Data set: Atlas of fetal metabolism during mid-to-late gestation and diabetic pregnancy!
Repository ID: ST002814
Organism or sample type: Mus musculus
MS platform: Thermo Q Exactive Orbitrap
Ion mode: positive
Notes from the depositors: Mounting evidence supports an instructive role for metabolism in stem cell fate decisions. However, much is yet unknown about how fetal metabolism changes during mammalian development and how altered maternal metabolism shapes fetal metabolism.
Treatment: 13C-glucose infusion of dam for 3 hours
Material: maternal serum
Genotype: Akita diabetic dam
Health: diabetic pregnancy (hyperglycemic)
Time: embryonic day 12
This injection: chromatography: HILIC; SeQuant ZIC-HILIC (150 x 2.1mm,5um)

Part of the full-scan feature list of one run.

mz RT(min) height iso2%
147.0761 13.22 2.2e4 -
212.1110 13.22 9.2e3 -
212.0585 13.28 3.3e4 -
212.0149 13.28 3.3e4 -
318.9375 13.28 2.2e4 -
246.9212 13.28 8.1e3 -
300.9276 13.34 9.4e3 -
434.0369 13.34 9.2e3 -
126.0533 13.40 5.8e3 -
216.0188 13.46 1.9e4 -
176.9611 13.46 1.2e4 -
317.9410 13.46 6.6e3 -
197.1530 13.46 4.4e3 -
400.8861 13.51 2.7e4 -
322.9090 13.51 2.7e4 -
402.8736 13.51 9.7e3 -
243.9356 13.51 5.0e3 -
226.0970 13.51 5.0e3 -
324.8976 13.58 8.7e3 -
399.8894 13.58 8.2e3 -
229.1537 13.58 5.6e3 -
220.1770 13.58 5.0e3 -
274.1751 13.58 4.7e3 -
215.0155 13.63 9.8e4 -
138.0546 13.63 5.3e3 -
262.9060 13.63 4.9e3 -
198.9428 13.69 1.3e4 -
217.0225 13.69 9.2e3 -
118.1003 13.69 6.7e3 -
104.0824 13.69 6.4e3 -
193.9877 13.69 5.7e3 -
161.0917 13.69 5.2e3 -
304.8982 13.69 4.4e3 -
215.1570 13.69 4.3e3 -
186.1064 13.75 1.1e4 -
251.0689 13.75 5.8e3 -
306.8509 13.81 1.6e4 -
278.8611 13.81 1.1e4 -
257.9319 13.87 2.9e5 -
262.8873 13.87 1.0e5 -
